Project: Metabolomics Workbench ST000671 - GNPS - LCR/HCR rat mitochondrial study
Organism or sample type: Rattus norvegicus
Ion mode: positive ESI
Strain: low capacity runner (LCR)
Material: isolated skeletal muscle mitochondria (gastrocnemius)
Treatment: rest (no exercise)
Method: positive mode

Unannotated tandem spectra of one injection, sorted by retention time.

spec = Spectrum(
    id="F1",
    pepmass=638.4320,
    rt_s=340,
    msms=[(88.111,34),(223.048,48),(279.113,64),(335.174,29),(453.116,37),(453.137,50),(509.189,370),(565.248,245),(621.311,999),(638.440,87)]
)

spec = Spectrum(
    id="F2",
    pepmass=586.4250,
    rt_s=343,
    msms=[(57.081,237),(241.067,650),(277.210,523),(291.199,715),(569.414,999)]
)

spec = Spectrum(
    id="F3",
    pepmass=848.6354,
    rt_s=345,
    msms=[(100.115,22),(184.078,22),(577.519,168),(651.536,81),(652.544,82),(653.542,178),(663.528,21),(831.526,56),(831.560,35),(848.632,999)]
)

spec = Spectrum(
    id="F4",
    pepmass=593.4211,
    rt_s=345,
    msms=[(57.072,14),(121.064,20),(389.344,47),(593.421,999)]
)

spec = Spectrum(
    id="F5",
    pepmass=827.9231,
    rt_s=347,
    msms=[(184.073,997),(295.268,107),(296.266,172),(769.546,302),(769.568,138),(806.583,999),(807.578,168),(808.576,248),(809.586,824),(810.562,177)]
)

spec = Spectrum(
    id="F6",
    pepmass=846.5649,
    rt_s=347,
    msms=[(184.074,34),(196.038,15),(341.304,14),(536.351,18),(580.288,15),(625.527,24),(647.499,33),(651.538,449),(811.547,31),(846.563,999)]
)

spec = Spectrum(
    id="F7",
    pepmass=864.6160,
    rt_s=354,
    msms=[(184.073,121),(679.561,21),(806.567,999),(864.619,322)]
)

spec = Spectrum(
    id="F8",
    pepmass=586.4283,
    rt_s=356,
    msms=[(131.070,10),(191.098,36),(277.214,58),(586.431,999)]
)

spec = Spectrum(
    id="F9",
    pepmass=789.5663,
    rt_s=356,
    msms=[(603.533,70),(604.537,124),(647.503,94),(648.505,999)]
)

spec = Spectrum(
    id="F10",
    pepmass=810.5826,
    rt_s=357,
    msms=[(184.072,94),(185.076,40),(186.076,29),(625.508,24),(627.528,56),(669.475,23),(751.477,11),(767.445,19),(792.551,19),(810.578,999)]
)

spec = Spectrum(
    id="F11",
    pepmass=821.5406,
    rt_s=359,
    msms=[(184.071,32),(338.312,46),(339.310,52),(385.271,210),(386.275,139),(636.527,39),(762.445,47),(803.546,19),(804.541,53),(821.549,999)]
)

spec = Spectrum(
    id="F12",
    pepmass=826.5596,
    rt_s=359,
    msms=[(102.067,28),(184.071,133),(341.304,52),(599.507,82),(627.540,363),(641.535,52),(651.525,67),(651.549,56),(768.551,215),(826.560,999)]
)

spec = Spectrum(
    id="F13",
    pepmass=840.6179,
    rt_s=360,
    msms=[(184.075,131),(600.512,41),(653.545,55),(654.552,101),(655.557,266),(782.566,999),(823.541,34)]
)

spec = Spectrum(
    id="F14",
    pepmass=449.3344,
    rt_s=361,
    msms=[(59.063,895),(449.334,999)]
)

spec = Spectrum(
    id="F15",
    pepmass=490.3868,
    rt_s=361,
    msms=[(83.088,49),(100.112,474),(278.218,20),(490.385,999)]
)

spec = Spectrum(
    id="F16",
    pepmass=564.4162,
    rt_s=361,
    msms=[(564.411,999),(564.479,30)]
)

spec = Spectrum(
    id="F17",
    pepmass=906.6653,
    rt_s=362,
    msms=[(341.300,26),(629.549,999),(806.568,49),(807.574,35),(889.579,114),(906.676,44)]
)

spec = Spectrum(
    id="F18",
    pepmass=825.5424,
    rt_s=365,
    msms=[(184.079,24),(478.268,36),(478.329,124),(550.323,127),(569.297,26),(623.512,67),(697.413,85),(785.440,43),(806.566,146),(825.540,999)]
)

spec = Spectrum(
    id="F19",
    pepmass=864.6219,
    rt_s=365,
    msms=[(184.073,116),(806.567,999),(864.618,218)]
)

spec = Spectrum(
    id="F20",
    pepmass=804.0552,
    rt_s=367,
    msms=[(184.074,696),(185.077,77),(621.465,43),(621.488,179),(745.460,55),(745.483,121),(758.575,74),(782.568,914),(783.569,999),(784.574,341)]
)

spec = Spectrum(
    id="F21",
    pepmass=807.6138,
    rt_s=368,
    msms=[(86.098,27),(125.000,70),(184.073,999),(185.076,305),(804.993,63)]
)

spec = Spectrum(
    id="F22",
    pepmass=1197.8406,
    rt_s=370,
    msms=[(184.074,158),(782.564,862),(783.570,427),(804.552,210),(805.552,151),(806.567,999),(807.570,539),(829.556,100),(832.581,170),(1197.836,607)]
)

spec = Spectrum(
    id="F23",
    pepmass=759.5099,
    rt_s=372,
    msms=[(125.000,51),(184.073,999),(185.076,235),(757.144,41)]
)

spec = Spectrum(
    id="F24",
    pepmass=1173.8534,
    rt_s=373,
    msms=[(184.075,140),(758.561,83),(758.587,92),(759.567,116),(782.566,999),(783.573,536),(805.554,122),(806.558,145),(807.586,91),(832.584,92)]
)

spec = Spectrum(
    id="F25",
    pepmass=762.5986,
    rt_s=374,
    msms=[(184.073,999),(185.076,480),(186.077,477),(187.081,120)]
)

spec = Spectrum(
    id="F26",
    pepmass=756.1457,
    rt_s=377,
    msms=[(184.073,999),(649.514,152),(731.465,81)]
)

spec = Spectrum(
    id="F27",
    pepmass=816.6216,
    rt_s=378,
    msms=[(184.074,193),(631.567,62),(675.530,73),(758.564,999),(806.565,26),(807.576,29),(808.582,396)]
)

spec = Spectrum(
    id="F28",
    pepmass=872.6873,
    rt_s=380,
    msms=[(184.071,117),(185.074,21),(548.530,27),(759.569,24),(784.580,150),(785.586,999)]
)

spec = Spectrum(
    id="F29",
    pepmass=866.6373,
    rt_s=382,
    msms=[(184.072,120),(626.525,30),(681.587,75),(767.557,32),(808.583,999),(866.625,310)]
)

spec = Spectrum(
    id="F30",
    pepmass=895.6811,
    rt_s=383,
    msms=[(184.074,144),(808.582,999),(813.574,49),(895.674,76)]
)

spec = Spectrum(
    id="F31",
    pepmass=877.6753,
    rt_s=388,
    msms=[(184.072,93),(649.523,22),(778.516,48),(790.572,999)]
)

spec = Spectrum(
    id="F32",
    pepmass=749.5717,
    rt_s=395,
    msms=[(266.283,46),(279.268,37),(364.261,466),(365.264,335),(385.273,782),(386.277,999),(508.282,43),(509.285,69),(608.510,403),(731.517,74)]
)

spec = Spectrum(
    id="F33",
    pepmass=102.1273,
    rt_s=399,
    msms=[(53.008,6),(60.048,319),(60.085,174),(74.100,27),(102.130,999)]
)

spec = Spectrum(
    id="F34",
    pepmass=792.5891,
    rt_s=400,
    msms=[(184.073,221),(651.532,467),(792.580,999)]
)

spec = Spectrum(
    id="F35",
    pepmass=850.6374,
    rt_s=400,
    msms=[(184.073,170),(651.528,116),(665.509,64),(665.556,170),(750.545,68),(751.535,226),(763.606,68),(792.585,775),(833.576,143),(850.635,999)]
)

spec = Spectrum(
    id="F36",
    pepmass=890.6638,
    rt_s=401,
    msms=[(264.265,25),(537.259,46),(630.612,77),(792.650,99),(792.673,177),(810.684,37),(810.714,19),(830.494,50),(830.516,28),(890.667,999)]
)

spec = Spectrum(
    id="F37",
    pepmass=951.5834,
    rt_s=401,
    msms=[(341.288,16),(627.529,173),(627.559,32),(943.066,39),(951.582,999)]
)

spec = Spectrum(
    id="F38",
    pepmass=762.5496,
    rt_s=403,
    msms=[(125.000,34),(184.074,999),(185.076,304),(186.078,113),(378.276,111),(385.274,238),(621.520,68),(760.156,31)]
)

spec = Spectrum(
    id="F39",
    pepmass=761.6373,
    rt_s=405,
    msms=[(86.098,26),(125.000,65),(184.073,999),(185.076,337),(759.157,51)]
)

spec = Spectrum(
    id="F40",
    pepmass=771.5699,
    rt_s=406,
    msms=[(184.073,626),(504.354,65),(627.534,54),(628.527,306),(629.536,340),(630.542,999),(656.570,154),(760.580,572),(760.606,126),(761.589,73)]
)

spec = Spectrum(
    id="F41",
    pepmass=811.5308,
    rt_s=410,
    msms=[(125.000,42),(184.073,999),(185.076,171),(809.008,43)]
)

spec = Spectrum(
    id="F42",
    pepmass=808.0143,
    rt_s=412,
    msms=[(124.997,46),(184.074,999),(185.076,148),(651.557,56),(652.534,182),(652.555,40),(666.535,54),(786.593,446),(787.607,329),(788.602,152)]
)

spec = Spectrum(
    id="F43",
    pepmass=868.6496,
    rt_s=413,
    msms=[(184.073,115),(627.538,22),(628.539,32),(769.563,26),(810.600,999),(868.650,187)]
)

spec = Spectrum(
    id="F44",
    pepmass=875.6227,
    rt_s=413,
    msms=[(184.077,23),(341.310,39),(446.309,22),(651.535,999),(774.531,59),(774.563,26),(787.610,158),(788.599,353),(788.640,26),(875.625,200)]
)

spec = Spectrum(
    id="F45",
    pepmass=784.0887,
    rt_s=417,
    msms=[(124.999,46),(184.073,999),(185.076,134),(628.532,109),(642.563,32)]
)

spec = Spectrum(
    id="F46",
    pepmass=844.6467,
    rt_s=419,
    msms=[(184.073,136),(603.532,25),(604.535,89),(659.591,70),(745.553,78),(786.596,999),(844.648,303)]
)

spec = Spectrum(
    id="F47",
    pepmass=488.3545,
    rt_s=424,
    msms=[(121.063,16),(133.089,17),(147.081,22),(165.099,23),(177.122,30),(209.122,13),(277.217,98),(359.203,257),(471.328,583),(488.358,999)]
)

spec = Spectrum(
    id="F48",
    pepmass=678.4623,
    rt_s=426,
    msms=[(313.276,31),(437.174,58),(493.251,54),(549.300,79),(580.528,25),(605.372,120),(605.390,29),(661.430,999),(678.455,214)]
)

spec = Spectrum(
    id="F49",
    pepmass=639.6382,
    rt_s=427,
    msms=[(88.113,299),(264.266,213),(282.277,36),(510.280,43),(516.512,39),(534.522,291),(552.531,125),(566.337,51),(622.420,48),(639.639,999)]
)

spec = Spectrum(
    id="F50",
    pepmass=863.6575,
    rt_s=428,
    msms=[(184.076,60),(385.272,243),(392.289,153),(508.280,25),(635.527,85),(635.559,30),(776.551,999),(807.543,30),(830.483,45)]
)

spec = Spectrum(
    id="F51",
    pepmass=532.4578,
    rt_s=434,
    msms=[(55.021,39),(115.022,47),(133.087,39),(143.016,264),(233.189,74),(277.215,88),(329.214,320),(403.231,102),(515.356,219),(515.410,999)]
)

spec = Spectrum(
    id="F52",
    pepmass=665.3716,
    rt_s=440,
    msms=[(215.144,197),(264.269,155),(503.309,129),(548.537,832),(566.550,356),(567.265,634),(605.308,298),(623.324,999),(648.447,136),(665.366,675)]
)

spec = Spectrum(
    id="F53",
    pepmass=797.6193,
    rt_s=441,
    msms=[(655.562,100),(656.566,999)]
)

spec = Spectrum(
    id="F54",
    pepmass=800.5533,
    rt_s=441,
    msms=[(164.007,28),(184.073,526),(637.553,30),(659.544,141),(741.480,64),(757.512,279),(788.599,23),(788.637,34),(789.632,27),(800.544,999)]
)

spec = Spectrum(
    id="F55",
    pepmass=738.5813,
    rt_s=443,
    msms=[(126.021,145),(149.133,21),(355.331,11),(613.548,43),(613.573,100),(623.512,58),(738.573,999)]
)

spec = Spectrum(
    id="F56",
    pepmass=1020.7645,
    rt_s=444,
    msms=[(289.290,32),(307.302,30),(409.342,14),(417.379,15),(427.359,13),(429.380,17),(445.367,397),(559.385,39),(1003.529,16),(1020.770,999)]
)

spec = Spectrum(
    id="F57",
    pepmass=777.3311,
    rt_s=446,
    msms=[(184.073,316),(385.275,420),(386.280,99),(392.292,254),(635.532,130),(636.519,59),(636.545,68),(760.301,999),(768.541,54),(777.342,136)]
)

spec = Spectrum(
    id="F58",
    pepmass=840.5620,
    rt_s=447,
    msms=[(133.088,11),(184.073,51),(277.215,10),(319.228,9),(651.542,11),(655.546,36),(781.512,10),(782.563,87),(823.546,104),(840.571,999)]
)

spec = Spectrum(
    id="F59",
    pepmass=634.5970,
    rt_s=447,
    msms=[(239.146,112),(287.243,81),(313.272,999),(323.294,117),(361.273,151),(421.349,110),(505.380,171),(599.509,335),(617.510,344),(634.594,824)]
)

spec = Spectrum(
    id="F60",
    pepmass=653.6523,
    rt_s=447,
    msms=[(59.061,32),(88.112,195),(88.117,217),(264.254,135),(264.274,494),(530.544,64),(548.533,999),(548.559,194),(566.554,296),(653.662,767)]
)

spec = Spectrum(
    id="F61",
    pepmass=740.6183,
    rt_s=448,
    msms=[(100.112,221),(146.983,27),(249.108,59),(350.353,75),(405.245,27),(557.550,32),(599.496,200),(599.520,36),(681.500,89),(740.611,999)]
)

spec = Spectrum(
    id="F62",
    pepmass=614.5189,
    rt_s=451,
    msms=[(100.111,999),(269.993,371),(281.012,378),(357.073,284),(579.375,724)]
)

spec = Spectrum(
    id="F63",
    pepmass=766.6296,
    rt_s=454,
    msms=[(102.130,297),(184.072,273),(361.269,358),(581.542,225),(625.513,534),(625.535,276),(651.534,999),(749.473,242),(749.494,297),(749.524,306)]
)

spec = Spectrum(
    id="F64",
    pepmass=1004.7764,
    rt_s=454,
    msms=[(429.372,999),(987.764,21),(1004.763,520)]
)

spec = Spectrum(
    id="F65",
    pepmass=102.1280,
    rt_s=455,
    msms=[(57.077,6),(58.067,14),(58.073,6),(60.047,207),(60.084,198),(74.098,6),(102.130,999)]
)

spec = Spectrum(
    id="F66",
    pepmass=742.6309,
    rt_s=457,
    msms=[(83.090,48),(100.113,153),(184.069,82),(337.273,297),(344.204,42),(406.311,73),(601.517,137),(627.533,42),(699.471,155),(742.631,999)]
)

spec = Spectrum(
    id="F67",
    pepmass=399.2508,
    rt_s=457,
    msms=[(256.962,115),(256.975,38),(319.207,43),(338.967,999),(399.256,730)]
)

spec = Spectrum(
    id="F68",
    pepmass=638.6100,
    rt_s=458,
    msms=[(311.297,79),(337.274,131),(338.276,306),(339.283,342),(340.292,329),(341.295,263),(603.521,999),(620.602,145),(621.538,264),(638.607,306)]
)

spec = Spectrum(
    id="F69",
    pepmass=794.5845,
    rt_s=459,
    msms=[(132.138,145),(132.154,21),(184.073,39),(577.511,14),(652.534,34),(652.545,15),(653.547,333),(699.269,32),(735.537,24),(794.578,999)]
)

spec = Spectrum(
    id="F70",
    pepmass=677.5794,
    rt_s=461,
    msms=[(59.064,163),(133.082,27),(327.285,42),(407.266,16),(579.516,214),(579.536,477),(660.483,90),(677.574,999)]
)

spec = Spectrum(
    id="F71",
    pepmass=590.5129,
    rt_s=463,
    msms=[(89.064,310),(133.089,379),(165.095,141),(191.091,151),(195.124,999),(233.180,251),(233.203,167),(310.317,530),(461.360,856)]
)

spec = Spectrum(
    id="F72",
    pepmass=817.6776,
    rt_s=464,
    msms=[(184.072,191),(185.076,134),(339.278,125),(339.294,131),(589.553,198),(620.594,203),(730.575,501),(759.576,601),(810.638,103),(817.671,999)]
)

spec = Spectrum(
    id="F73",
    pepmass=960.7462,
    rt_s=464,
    msms=[(165.101,52),(264.264,66),(429.375,999),(618.619,298),(942.730,259),(943.461,75),(952.072,67)]
)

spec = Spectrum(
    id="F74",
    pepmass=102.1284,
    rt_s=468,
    msms=[(57.073,8),(58.066,14),(58.074,7),(60.047,183),(60.084,199),(72.088,8),(102.130,999)]
)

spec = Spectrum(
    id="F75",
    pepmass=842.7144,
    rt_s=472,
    msms=[(59.062,92),(184.075,144),(443.343,101),(629.533,90),(655.568,61),(782.492,67),(782.571,134),(784.582,662),(825.546,275),(842.715,999)]
)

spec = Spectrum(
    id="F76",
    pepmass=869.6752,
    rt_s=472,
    msms=[(59.062,43),(184.071,22),(782.561,105),(782.632,23),(784.577,34),(793.663,45),(806.494,23),(811.579,15),(811.649,23),(869.672,999)]
)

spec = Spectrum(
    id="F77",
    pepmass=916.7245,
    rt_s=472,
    msms=[(429.374,999),(834.598,21),(899.690,58),(916.722,305)]
)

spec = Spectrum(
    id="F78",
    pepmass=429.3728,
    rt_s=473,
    msms=[(149.091,40),(165.092,176),(219.130,49),(272.154,18),(429.368,999)]
)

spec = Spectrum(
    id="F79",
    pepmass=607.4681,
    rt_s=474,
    msms=[(607.294,285),(607.328,608),(607.380,228),(607.406,114),(607.450,266),(607.471,999),(607.549,38)]
)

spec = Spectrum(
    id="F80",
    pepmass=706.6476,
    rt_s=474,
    msms=[(88.115,518),(184.073,999),(393.298,243),(429.367,381),(629.550,154)]
)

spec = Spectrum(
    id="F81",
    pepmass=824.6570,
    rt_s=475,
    msms=[(184.076,885),(425.322,183),(579.530,739),(627.535,999),(641.611,225),(683.600,695),(765.458,490),(765.603,490),(768.564,123),(807.596,126)]
)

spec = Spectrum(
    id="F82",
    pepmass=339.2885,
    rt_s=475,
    msms=[(69.073,77),(98.978,60),(102.127,37),(114.965,30),(123.120,41),(158.998,35),(159.037,70),(256.958,74),(278.926,15),(339.287,999)]
)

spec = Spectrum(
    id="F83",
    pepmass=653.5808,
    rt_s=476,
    msms=[(59.059,19),(59.065,71),(635.616,50),(653.581,999)]
)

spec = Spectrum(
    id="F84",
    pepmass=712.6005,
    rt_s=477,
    msms=[(311.241,55),(367.320,496),(385.267,139),(439.348,90),(467.375,127),(523.460,54),(652.422,80),(677.557,92),(695.568,207),(712.590,999)]
)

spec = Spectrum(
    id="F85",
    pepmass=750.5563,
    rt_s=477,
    msms=[(88.114,98),(184.068,6),(364.255,39),(387.279,40),(609.519,20),(750.558,999)]
)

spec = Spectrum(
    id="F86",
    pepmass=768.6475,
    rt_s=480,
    msms=[(100.114,57),(184.070,54),(203.178,46),(341.304,121),(579.533,122),(627.535,999),(653.562,92),(709.484,38),(760.003,80),(768.640,320)]
)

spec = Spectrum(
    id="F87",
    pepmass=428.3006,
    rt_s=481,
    msms=[(100.117,55),(102.130,55),(271.152,304),(428.301,999)]
)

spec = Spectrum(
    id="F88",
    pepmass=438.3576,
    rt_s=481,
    msms=[(100.112,159),(438.360,999)]
)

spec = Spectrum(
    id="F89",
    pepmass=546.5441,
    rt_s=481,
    msms=[(89.058,229),(89.069,141),(151.098,766),(233.194,228),(277.205,279),(321.259,201),(347.326,313),(417.207,76),(529.338,999),(546.541,890)]
)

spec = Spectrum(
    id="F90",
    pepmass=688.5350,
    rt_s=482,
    msms=[(341.306,258),(343.018,82),(357.065,108),(387.294,169),(389.314,73),(431.084,74),(503.301,99),(653.548,320),(671.562,523),(688.527,999)]
)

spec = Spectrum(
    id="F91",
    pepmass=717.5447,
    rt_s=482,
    msms=[(59.062,32),(184.072,95),(576.507,34),(602.519,35),(717.555,999)]
)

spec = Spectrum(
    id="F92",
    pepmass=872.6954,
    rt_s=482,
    msms=[(429.371,999),(546.346,28),(687.625,141),(785.605,29),(855.668,25)]
)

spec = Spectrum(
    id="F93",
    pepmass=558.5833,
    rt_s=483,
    msms=[(88.111,886),(132.140,182),(372.215,204),(373.245,204),(541.393,123),(558.576,999)]
)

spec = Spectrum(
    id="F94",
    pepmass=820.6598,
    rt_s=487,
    msms=[(125.001,8),(184.070,22),(385.275,39),(429.228,42),(803.550,19),(818.018,19),(820.657,999)]
)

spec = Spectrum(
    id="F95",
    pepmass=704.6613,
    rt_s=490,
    msms=[(59.062,177),(102.129,58),(184.070,313),(184.079,156),(313.272,434),(392.271,457),(392.296,999),(563.529,856),(686.542,604),(704.668,497)]
)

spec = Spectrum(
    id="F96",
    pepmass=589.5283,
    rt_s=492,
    msms=[(59.065,175),(589.530,999)]
)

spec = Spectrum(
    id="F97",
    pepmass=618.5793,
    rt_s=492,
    msms=[(88.072,269),(88.079,242),(88.113,592),(228.264,260),(583.337,554),(618.582,999)]
)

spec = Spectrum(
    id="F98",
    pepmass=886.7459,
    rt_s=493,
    msms=[(59.064,25),(278.220,48),(648.624,74),(804.514,82),(804.575,82),(810.682,93),(886.750,999)]
)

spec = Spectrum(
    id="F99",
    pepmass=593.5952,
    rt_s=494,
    msms=[(59.061,25),(102.126,33),(309.322,38),(309.338,19),(310.309,218),(312.290,77),(327.337,59),(575.577,105),(593.591,999)]
)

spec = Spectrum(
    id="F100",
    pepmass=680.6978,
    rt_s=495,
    msms=[(439.189,25),(439.206,30),(495.262,207),(551.326,285),(607.394,299),(663.454,999),(680.694,33)]
)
